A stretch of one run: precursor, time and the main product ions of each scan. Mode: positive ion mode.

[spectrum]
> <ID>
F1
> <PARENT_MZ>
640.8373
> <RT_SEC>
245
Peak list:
625.334   5
586.308   5
585.302   14
534.313   6
533.310   19
506.312   4
505.314   12
463.270   3
462.273   7
436.255   6
434.280   5
408.259   4
365.218   3
337.222   5
333.063   4
324.175   5
323.171   22
295.176   3
264.142   16
263.140   100
261.124   6
252.134   6
233.129   10
226.119   11
212.140   11
209.094   3
195.112   5
188.108   5
183.150   5
169.097   4
166.087   6
155.081   5
136.076   12
129.102   6
115.088   4
70.066   17

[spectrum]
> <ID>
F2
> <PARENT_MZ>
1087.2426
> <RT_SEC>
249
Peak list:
1087.244   12
1034.542   8
1017.034   5
1016.540   13
1016.037   22
1015.535   18
1007.548   7
1006.541   12
967.002   5
966.503   7
966.006   8
702.361   7
664.858   4
616.329   6
615.829   24
615.328   65
614.827   100
575.301   6
567.297   6
566.807   9
566.300   16
518.777   6
518.274   20
517.775   29
474.247   9
469.751   7
469.247   8
421.222   4
420.721   9
373.224   5
372.200   4
323.170   6
302.152   10
195.114   8
155.081   4
126.055   6

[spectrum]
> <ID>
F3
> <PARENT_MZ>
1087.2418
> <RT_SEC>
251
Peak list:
1087.239   10
1074.552   11
1073.546   19
1072.545   35
1016.531   10
1016.036   21
1015.532   17
1006.542   15
966.506   13
966.001   11
879.447   12
878.441   23
782.388   10
781.391   17
702.358   12
684.333   32
616.330   15
615.832   26
615.327   84
614.827   100
597.313   14
596.815   16
588.281   12
587.284   25
566.802   18
566.306   16
518.281   16
517.773   29
469.245   17
323.174   17
302.150   11
195.113   15
173.091   13
136.077   12
129.102   10
126.054   14

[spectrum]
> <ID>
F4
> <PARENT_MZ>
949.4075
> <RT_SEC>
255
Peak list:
884.859   5
798.330   8
797.329   10
699.259   6
698.261   14
681.232   5
639.206   6
584.238   6
583.237   25
541.223   7
463.289   11
454.197   9
443.312   5
442.310   21
442.155   4
441.307   100
409.169   4
340.153   8
311.215   9
310.214   56
282.216   9
244.092   9
231.171   36
228.134   6
217.138   9
213.161   7
212.149   6
211.145   82
187.144   5
185.164   8
183.150   41
136.077   5
129.103   9
86.097   10
72.082   5
70.066   5

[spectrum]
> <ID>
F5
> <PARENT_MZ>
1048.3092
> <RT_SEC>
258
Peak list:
1031.551   5
1024.524   6
1016.539   10
1016.037   18
1015.536   18
1007.550   11
1006.547   21
983.528   5
983.027   11
982.524   10
966.505   6
941.518   9
941.016   17
940.515   17
934.498   5
885.973   7
844.462   5
843.964   10
843.461   11
835.435   9
709.709   5
702.363   6
662.866   7
662.364   11
575.299   5
557.313   5
544.277   7
503.775   5
474.252   8
323.173   8
302.149   9
280.138   17
279.135   100
217.136   6
195.113   8
126.055   8

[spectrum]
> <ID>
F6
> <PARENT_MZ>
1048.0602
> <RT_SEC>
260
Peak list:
1024.524   10
1016.544   19
1016.033   18
1015.541   14
1007.550   15
1006.550   23
983.528   8
983.027   12
982.526   10
967.007   7
966.500   8
941.515   14
941.015   20
940.518   23
934.499   7
885.975   7
885.469   7
843.962   9
843.461   12
835.437   8
727.384   7
702.358   9
662.866   8
662.366   10
641.330   7
557.305   10
544.275   7
503.779   7
474.247   8
323.173   15
302.150   8
280.138   16
279.135   100
217.135   8
195.114   13
126.057   8

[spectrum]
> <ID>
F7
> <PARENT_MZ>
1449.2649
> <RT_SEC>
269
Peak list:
1449.260   3
1445.451   2
1445.104   3
1444.767   4
1444.424   3
1260.007   3
1259.666   4
1259.334   8
1259.004   6
1258.670   3
877.464   5
876.462   12
732.393   2
731.401   9
730.396   43
729.393   100
634.346   2
633.344   10
632.342   30
615.332   6
614.330   15
537.291   3
536.292   12
535.288   41
518.277   2
517.276   4
472.221   3
439.238   7
438.236   25
420.227   4
341.185   7
264.173   3
226.120   5
195.114   5
167.118   2
126.055   2

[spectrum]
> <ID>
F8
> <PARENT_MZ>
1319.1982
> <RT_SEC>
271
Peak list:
1307.211   10
1306.693   11
1306.193   8
1209.634   5
1017.031   5
1016.540   11
1016.034   17
1015.537   17
1006.549   11
966.498   8
965.994   6
941.014   5
940.518   5
779.405   12
730.398   5
729.393   14
702.360   6
634.341   10
633.344   39
632.341   100
536.291   8
535.290   32
504.282   5
458.242   5
439.241   10
438.235   53
401.220   6
342.187   5
341.182   29
323.172   8
302.152   5
264.171   5
244.131   11
195.113   10
167.119   5
126.054   6

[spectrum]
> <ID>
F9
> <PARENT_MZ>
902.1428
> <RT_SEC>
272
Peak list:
730.396   45
729.392   87
726.375   32
725.372   67
702.361   39
662.865   45
662.366   64
632.343   50
614.331   51
603.299   29
575.297   40
565.311   30
557.310   35
535.289   86
517.282   32
503.778   54
474.250   73
468.259   38
438.236   89
420.226   47
411.717   49
341.185   40
323.172   100
318.146   56
302.150   38
233.129   35
226.120   55
212.139   35
212.104   34
195.113   77
167.118   54
155.082   54
126.055   81
120.081   61
116.071   58
70.066   55

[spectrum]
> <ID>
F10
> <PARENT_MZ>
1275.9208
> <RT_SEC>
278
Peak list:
1275.904   15
1122.927   17
1122.596   37
1122.261   49
1121.924   58
1121.590   62
1121.256   31
1057.551   16
1057.222   21
1056.891   21
1025.525   19
1024.527   30
1019.540   16
1018.533   25
860.950   23
860.448   17
810.914   14
730.394   45
729.394   100
702.359   18
697.377   31
696.371   76
633.341   22
632.340   49
614.329   26
536.292   19
535.288   60
533.308   15
438.236   52
420.223   15
341.184   16
323.174   17
302.150   19
233.129   15
195.113   29
126.055   20

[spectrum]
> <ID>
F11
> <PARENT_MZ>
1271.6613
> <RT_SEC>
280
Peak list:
1209.655   11
1122.602   12
1122.259   23
1121.924   26
1121.591   36
1121.255   17
1114.265   11
1057.220   10
1056.881   12
1025.525   10
1024.529   21
1019.537   10
1018.538   24
897.458   10
876.457   11
860.951   15
860.451   15
731.399   10
730.396   37
729.392   100
702.359   11
697.375   23
696.372   48
662.364   12
633.346   17
632.338   31
615.328   10
614.334   17
536.294   14
535.288   54
438.234   49
420.225   13
302.151   10
195.114   16
167.117   12
126.055   16

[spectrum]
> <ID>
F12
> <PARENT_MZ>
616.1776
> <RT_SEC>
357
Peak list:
616.178   100
614.181   8
559.173   2
558.168   12
558.018   1
557.165   33
555.163   2
544.161   1
540.004   1
499.148   1
498.152   3
476.005   2
437.193   1
409.273   1
393.313   2
363.279   1
335.301   1
312.296   1
311.256   2
268.266   1
227.128   1
110.072   1

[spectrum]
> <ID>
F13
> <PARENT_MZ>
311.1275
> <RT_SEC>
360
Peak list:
311.128   22
309.289   18
268.264   100
266.263   5
211.205   7
142.940   82
95.085   5

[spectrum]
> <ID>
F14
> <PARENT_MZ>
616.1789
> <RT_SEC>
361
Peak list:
616.177   100
614.183   9
560.168   1
559.173   4
558.166   17
558.017   1
557.166   33
555.166   2
543.153   2
540.007   3
498.158   1
475.994   2
393.967   1
342.136   1
327.103   1
311.258   6
311.128   6
213.966   1
188.094   2
177.945   1
154.934   1
134.931   1

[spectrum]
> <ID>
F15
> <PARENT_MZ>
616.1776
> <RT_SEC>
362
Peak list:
616.178   100
614.180   12
559.169   7
558.170   14
557.165   40
540.002   2
530.289   3
498.155   3
475.988   3
393.975   3
351.185   3
311.258   12
311.126   9
188.093   4
123.081   3

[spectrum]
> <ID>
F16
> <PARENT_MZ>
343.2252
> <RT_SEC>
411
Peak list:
341.263   100
341.187   2
325.261   4
324.256   12
323.253   73
297.238   6
265.272   4
264.269   13
256.267   2
184.073   23
153.049   2
140.041   6
125.000   3
79.056   3

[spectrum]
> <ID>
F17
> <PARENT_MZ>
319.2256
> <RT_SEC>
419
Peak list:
319.224   100
303.285   16
236.982   16
154.945   24
135.090   16
122.083   72

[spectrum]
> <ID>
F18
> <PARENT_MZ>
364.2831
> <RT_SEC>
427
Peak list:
364.283   100
362.324   5
345.327   2
250.174   3
209.134   2
195.117   4
184.073   3
93.071   2

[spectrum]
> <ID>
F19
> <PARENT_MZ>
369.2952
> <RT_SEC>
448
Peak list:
369.295   100
367.279   1
352.286   7
351.285   30
325.268   5
324.329   3
324.255   2
323.249   3
319.198   1
190.961   2
184.074   4
180.959   3
162.946   5
153.047   2
136.932   7

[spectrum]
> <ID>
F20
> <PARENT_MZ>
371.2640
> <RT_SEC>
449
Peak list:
371.265   6
369.295   100
362.259   4
353.281   5
352.289   10
351.281   29
350.274   4
337.207   4
325.263   4
324.327   3
324.260   4
323.252   25
310.309   6
292.304   5
265.278   3
264.268   4
216.978   9
198.972   7
184.075   7
180.956   7
174.945   4
172.950   4
162.945   4
154.942   8
136.932   6
124.088   3
120.058   3
104.108   3
97.100   4
91.054   3

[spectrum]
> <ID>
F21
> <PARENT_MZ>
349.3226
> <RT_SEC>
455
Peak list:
349.321   100
347.343   5
333.289   4
265.272   3
264.269   27
184.073   33
139.087   6
137.073   4
135.093   6
125.002   9
122.085   6
86.097   4

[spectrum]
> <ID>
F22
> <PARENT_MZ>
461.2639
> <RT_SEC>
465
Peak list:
461.262   100
459.344   5
459.313   5
443.252   5
415.193   3
381.297   12
343.311   5
342.309   21
341.306   87
301.048   3
300.061   10
299.062   39
286.012   4
285.010   6
282.053   5
281.051   14
267.000   3
226.043   6
225.044   27
223.064   14
207.188   3
207.030   10
195.003   25
176.995   6
154.942   3
120.966   8
109.100   3

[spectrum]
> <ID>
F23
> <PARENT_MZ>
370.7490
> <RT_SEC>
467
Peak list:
324.340   6
319.192   8
303.184   6
293.303   21
292.300   100
280.305   11
264.270   5
184.071   10
154.938   7
136.933   17
124.088   10

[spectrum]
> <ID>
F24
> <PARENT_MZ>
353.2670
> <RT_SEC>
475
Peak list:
353.269   5
351.207   20
334.180   2
322.168   5
305.140   3
296.297   7
295.144   3
294.138   11
277.109   4
265.101   3
264.272   4
262.086   2
253.093   4
252.089   27
251.081   4
248.072   3
240.084   15
239.082   100
238.075   21
235.086   4
224.071   6
223.088   4
184.074   7

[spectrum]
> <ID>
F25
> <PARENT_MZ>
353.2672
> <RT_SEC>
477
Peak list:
351.211   12
314.307   6
297.301   8
296.296   100
294.140   11
278.282   5
273.121   5
268.301   13
265.273   10
264.267   18
252.087   10
240.087   14
239.081   66
238.078   19
235.083   6
230.141   8
184.075   22
123.081   4
99.067   4
95.087   9
81.071   4

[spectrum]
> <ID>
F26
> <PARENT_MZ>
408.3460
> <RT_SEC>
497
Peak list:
408.344   100
406.334   6
264.276   9
209.077   5
184.073   27
155.013   7

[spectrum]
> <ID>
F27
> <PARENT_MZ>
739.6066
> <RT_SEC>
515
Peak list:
736.574   4
683.511   3
682.511   5
603.534   2
558.522   3
552.504   3
551.503   7
383.301   4
382.303   20
381.298   88
378.277   6
362.278   4
361.274   23
293.288   3
282.282   3
280.300   3
203.181   3
186.077   3
185.077   10
184.074   100
146.981   6
125.000   3
95.086   2
86.097   2

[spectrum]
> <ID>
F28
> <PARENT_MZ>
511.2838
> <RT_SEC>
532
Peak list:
453.388   2
160.949   2
144.939   4
144.102   3
142.939   100
85.029   21

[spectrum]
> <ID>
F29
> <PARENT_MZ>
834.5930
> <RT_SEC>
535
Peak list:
834.599   5
818.589   3
817.581   8
816.582   17
654.534   2
651.535   3
578.523   2
577.519   13
494.483   6
493.481   35
492.478   100
476.485   4
475.470   6
474.467   19
463.472   3
462.468   5
283.281   2
282.280   12
265.272   11
264.269   59
255.250   2
254.249   15
252.270   5
237.242   16
236.238   100
224.237   11
185.078   5
184.073   79

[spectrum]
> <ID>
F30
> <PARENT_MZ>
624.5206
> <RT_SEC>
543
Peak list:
624.521   22
622.029   100
558.015   4
540.006   10
477.991   3
475.994   3
455.990   3
281.177   3
161.134   2
85.029   4

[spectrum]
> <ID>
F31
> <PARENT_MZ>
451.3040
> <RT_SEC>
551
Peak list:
451.303   100
449.362   4
449.209   4
436.416   23
408.419   20
379.289   4
271.319   13
270.318   68
268.302   19
185.134   4
184.133   31
184.073   5
166.122   35
157.100   4
139.134   4
138.127   48
97.104   4

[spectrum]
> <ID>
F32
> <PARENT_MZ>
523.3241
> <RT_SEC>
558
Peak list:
523.323   100
520.442   4
452.302   6
451.303   10
184.073   10
167.071   4
109.101   4
107.050   3
95.087   5

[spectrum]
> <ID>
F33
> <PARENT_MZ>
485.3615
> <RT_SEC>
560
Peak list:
485.360   100
149.134   3

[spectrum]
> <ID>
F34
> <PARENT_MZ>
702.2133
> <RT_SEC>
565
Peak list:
564.543   14
563.540   44
445.121   5
431.087   5
430.089   9
429.088   17
373.096   5
372.104   7
371.101   20
361.027   7
360.029   10
359.030   31
357.069   14
356.071   27
355.071   86
342.022   5
341.019   18
339.289   10
301.061   5
300.063   8
299.063   33
297.082   9
287.008   4
286.010   5
285.010   23
281.052   16
267.000   14
225.044   14
224.066   7
223.064   30
207.034   5
184.074   100
167.057   5
149.045   6
147.066   4
73.048   5

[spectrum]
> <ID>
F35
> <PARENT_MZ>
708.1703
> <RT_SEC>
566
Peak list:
708.169   9
705.591   2
565.547   3
564.544   13
563.539   11
357.070   3
185.077   6
184.074   100
125.000   3

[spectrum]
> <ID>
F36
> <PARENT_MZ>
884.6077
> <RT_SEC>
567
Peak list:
884.607   100
184.073   2

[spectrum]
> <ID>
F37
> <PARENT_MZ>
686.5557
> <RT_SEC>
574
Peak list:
686.560   3
684.625   2
684.520   3
683.483   6
669.564   2
668.541   3
624.442   2
550.520   3
546.481   6
545.456   11
506.495   2
501.447   3
500.443   4
476.480   2
327.290   5
325.278   3
313.275   2
311.264   2
299.261   2
282.281   2
268.269   5
264.271   9
251.256   7
250.254   22
238.252   3
184.074   100
125.001   3

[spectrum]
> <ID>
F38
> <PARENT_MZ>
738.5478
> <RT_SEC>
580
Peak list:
738.549   100
736.523   4
735.606   2
735.555   2
735.509   1
695.500   4
693.474   2
683.503   2
681.490   1
680.490   1
603.532   7
600.545   2
599.541   4
599.504   3
564.504   3
563.501   5
558.488   2
556.508   2
551.501   2
537.529   1
402.241   2
378.278   1
377.271   3
339.292   2
337.276   2
308.296   2
282.279   2
265.251   1
185.077   3
184.074   29
164.010   6
149.131   2
146.981   1
121.101   2
120.967   4
95.086   1

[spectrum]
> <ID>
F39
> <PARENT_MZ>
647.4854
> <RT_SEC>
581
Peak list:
647.485   100
645.537   8
644.535   4
632.633   1
632.531   1
632.467   1
631.471   1
629.501   1
628.480   1
627.523   1
589.487   1
587.500   1
585.481   1
562.443   2
547.395   1
545.444   1
533.382   1
508.439   1
507.437   3
507.372   2
435.278   1
421.261   1
392.250   1
391.246   4
368.384   1
337.234   4
336.224   1
335.221   7
313.274   2
283.223   2
282.326   1
265.268   1
227.045   1
184.072   2
163.146   1
115.085   1

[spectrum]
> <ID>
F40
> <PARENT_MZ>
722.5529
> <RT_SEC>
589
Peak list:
722.554   100
720.589   1
578.523   1
557.533   1
540.526   1
539.521   4
538.520   1
284.295   1
266.285   1
185.077   2
184.074   23

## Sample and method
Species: Homo sapiens
Instrument: maXis
Sample: time: time point 3; extract: methanol; material: saliva
Data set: SEED - Saliva Metabolomics
Keywords: SEED, Saliva
